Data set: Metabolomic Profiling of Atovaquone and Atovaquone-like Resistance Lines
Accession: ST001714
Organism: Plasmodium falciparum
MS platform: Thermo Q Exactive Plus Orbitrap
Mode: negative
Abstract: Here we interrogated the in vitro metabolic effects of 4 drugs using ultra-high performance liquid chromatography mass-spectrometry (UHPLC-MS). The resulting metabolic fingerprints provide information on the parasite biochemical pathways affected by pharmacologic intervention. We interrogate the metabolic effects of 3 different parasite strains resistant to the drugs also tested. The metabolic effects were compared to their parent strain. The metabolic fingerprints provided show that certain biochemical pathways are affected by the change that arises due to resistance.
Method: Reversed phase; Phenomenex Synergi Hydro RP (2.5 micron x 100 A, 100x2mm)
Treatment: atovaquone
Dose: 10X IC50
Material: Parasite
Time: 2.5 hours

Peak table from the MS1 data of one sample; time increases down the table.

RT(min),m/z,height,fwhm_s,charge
12.54,174.114,1.5e5,25,-
12.54,274.202,1.3e5,39,-
12.54,235.119,1.3e5,26,-
12.54,216.160,1.1e5,24,-
12.54,156.991,9.8e4,36,-
12.58,302.100,4.2e5,7,1
12.58,259.130,2.9e5,7,1
12.61,185.043,5.1e5,26,1
12.61,299.006,4.2e5,22,-
12.61,276.199,2.8e5,23,1
12.61,327.038,2.3e5,21,-
12.61,175.097,1.1e5,21,-
12.61,183.027,1.0e5,23,-
12.62,223.020,6.5e5,24,-
12.62,147.066,4.6e5,15,1
12.62,150.056,4.1e5,24,-
12.62,244.192,4.0e5,18,-
12.62,197.080,3.9e5,23,1
12.62,251.051,3.4e5,23,-
12.62,373.307,3.2e5,23,-
12.62,210.150,2.8e5,18,1
12.62,202.988,2.8e5,23,-
12.62,115.040,1.9e5,24,-
12.62,155.033,1.7e5,25,-
12.62,262.130,1.5e5,22,-
12.62,171.028,1.4e5,25,-
12.62,305.023,1.4e5,22,-
12.62,201.026,1.4e5,89,-
12.62,213.075,1.3e5,23,-
12.62,127.040,1.3e5,23,-
12.62,259.005,1.0e5,6,1
12.62,135.045,9.3e4,23,-
12.62,297.188,9.2e4,19,-
12.63,236.023,1.9e5,7,-
12.64,474.185,4.1e5,7,1
12.64,246.135,1.9e5,26,-
12.64,234.135,1.5e5,40,-
12.64,186.077,1.2e5,13,-
12.64,174.077,9.7e4,10,-
12.64,279.083,9.1e4,22,-
12.65,127.001,5.3e5,35,-
12.65,199.059,1.1e5,18,-
12.65,228.124,1.1e5,14,-
12.65,292.096,1.0e5,8,-
12.65,256.119,9.0e4,13,-
12.66,610.271,1.6e5,7,1
12.67,273.066,1.6e5,23,-
12.69,296.184,5.8e5,22,-
12.69,141.056,3.3e5,36,-
12.69,202.109,2.8e5,19,-
12.69,174.041,2.6e5,7,-
12.69,234.976,2.1e5,89,-
12.69,157.051,1.6e5,18,-
12.69,280.132,1.2e5,16,-
12.69,178.973,1.0e5,26,-
12.69,219.087,9.4e4,24,-
12.70,372.171,1.1e5,18,1
12.70,310.169,1.0e5,17,-
12.73,131.035,2.8e5,13,-
12.73,112.040,1.8e5,11,-
12.74,159.066,6.4e5,15,1
12.74,343.076,4.9e5,7,1
12.74,227.090,3.6e5,14,-
12.74,283.055,1.4e5,7,-
12.74,262.070,1.1e5,8,-
12.74,359.041,1.1e5,7,-
12.74,238.085,1.1e5,14,-
12.74,365.058,1.1e5,7,-
12.77,290.197,1.8e5,26,-
12.77,128.035,1.0e5,41,-
12.80,161.046,3.3e5,9,1
12.80,257.078,1.9e5,5,-
12.81,173.045,3.9e5,5,1
12.81,160.935,1.1e5,12,-
12.81,655.109,9.9e4,5,-
12.81,194.989,9.1e4,5,-
12.82,243.062,4.7e5,5,1
12.84,844.360,1.6e5,12,1
12.84,166.996,9.3e4,2,-
12.85,928.212,1.0e5,7,2
12.86,649.091,1.5e5,14,-
12.86,630.118,1.1e5,9,1
12.87,917.221,6.1e5,5,2
12.88,306.067,6.2e5,8,2
12.88,316.060,1.4e5,11,-
12.89,417.199,3.5e5,8,1
12.89,324.042,9.2e4,11,-
12.91,166.996,3.6e5,7,1
12.92,158.082,2.3e5,27,-
12.92,635.121,8.9e4,12,-
12.93,376.136,4.6e5,7,1
12.94,275.034,1.4e5,6,-
12.95,299.029,9.9e4,6,-
12.96,175.061,2.1e5,12,-
12.96,281.112,1.9e5,7,-
12.96,332.110,1.2e5,6,-
12.96,188.093,9.8e4,23,-
12.96,263.007,9.1e4,64,-
12.99,200.056,3.3e5,7,1
12.99,174.085,9.8e4,13,-
13.00,316.115,4.4e5,7,1
13.00,259.203,9.9e4,16,-
13.01,154.087,4.9e5,20,1
13.01,246.062,2.1e5,6,-
13.01,189.041,1.9e5,29,-
13.01,360.049,1.5e5,7,-
13.02,259.094,1.2e5,7,-
13.02,127.040,9.0e4,26,-
13.03,286.239,2.8e5,10,1
13.03,349.027,1.8e5,9,-
13.03,387.323,1.5e5,13,-
13.03,358.055,1.4e5,6,-
13.04,316.151,2.0e5,7,1
13.04,290.214,1.2e5,12,1
13.04,376.043,1.1e5,6,-
13.05,175.025,3.0e5,6,-
13.05,310.200,1.3e5,11,1
13.05,203.093,1.2e5,29,-
13.05,230.067,1.1e5,7,-
13.06,408.108,2.0e5,7,1
13.06,489.130,1.0e5,9,-
13.07,373.173,2.4e5,6,1
13.07,232.119,1.8e5,58,-
13.08,197.080,3.8e5,23,-
13.08,244.155,3.1e5,20,1
13.08,130.051,1.9e5,11,-
13.08,273.066,1.6e5,24,-
13.08,228.052,1.4e5,6,-
13.09,364.082,3.7e5,7,1
13.09,189.077,3.6e5,7,1
13.10,171.066,5.8e5,10,1
13.10,275.089,3.5e5,7,1
13.10,251.051,3.2e5,22,-
13.10,280.132,1.3e5,17,-
13.11,204.124,1.6e5,58,-
13.11,279.083,9.1e4,21,-
13.14,468.247,1.6e5,7,-
13.15,401.339,1.0e5,15,-
13.16,473.135,2.4e5,7,1
13.16,128.018,1.9e5,7,-
13.16,266.213,1.5e5,13,-
13.17,265.083,7.0e5,6,1
13.18,242.213,3.5e5,15,-
13.18,129.092,2.7e5,9,-
13.19,274.166,5.7e5,40,-
13.19,141.056,4.6e5,15,1
13.19,327.038,2.1e5,23,1
13.19,305.023,1.1e5,20,-
13.19,413.205,1.0e5,7,-
13.19,302.197,1.0e5,25,-
13.19,568.139,9.1e4,6,-
13.21,296.184,2.9e5,27,1
13.21,250.122,1.1e5,22,-
13.22,181.098,1.0e5,20,-
13.23,219.087,9.5e4,21,-
13.24,223.020,5.1e5,23,1
13.24,127.001,4.3e5,26,-
13.24,299.006,3.6e5,24,-
13.24,185.043,3.0e5,27,-
13.24,168.067,2.3e5,31,-
13.24,202.988,2.1e5,31,-
13.24,194.095,1.7e5,25,-
13.24,155.033,1.5e5,25,-
13.24,157.051,1.5e5,23,-
13.24,241.192,1.1e5,16,-
13.24,142.087,1.1e5,38,-
13.24,240.124,1.0e5,33,-
13.24,165.103,9.9e4,22,-
13.25,219.124,3.0e5,64,1
13.25,175.098,2.0e5,21,-
13.25,272.223,1.8e5,14,-
13.25,149.009,1.6e5,10,-
13.25,427.130,9.9e4,8,-
13.27,160.935,1.1e5,41,-
13.28,216.051,1.2e5,7,-
13.29,270.171,1.2e5,10,-
13.30,417.163,4.2e5,7,1
13.30,186.077,2.6e5,7,-
13.30,259.057,1.3e5,6,-
13.30,277.050,1.2e5,9,-
13.31,197.007,5.6e5,5,1
13.31,296.999,5.0e5,8,1
13.31,273.073,1.9e5,6,-
13.31,272.993,1.3e5,5,-
13.31,252.997,1.2e5,4,-
13.31,277.021,1.2e5,9,-
13.31,216.160,1.2e5,38,-
13.31,643.117,1.1e5,7,1
13.31,276.182,1.0e5,27,-
13.32,443.125,6.4e5,6,1
13.32,247.074,1.1e5,5,-
13.33,271.119,6.3e5,7,1
13.34,299.234,4.6e5,36,-
13.34,386.016,3.3e5,6,-
13.34,213.075,1.4e5,18,-
13.34,245.007,1.1e5,7,-
13.35,429.021,2.8e5,7,1
13.35,142.051,1.4e5,9,-
13.37,139.040,5.0e5,7,1
13.37,201.040,3.0e5,8,1
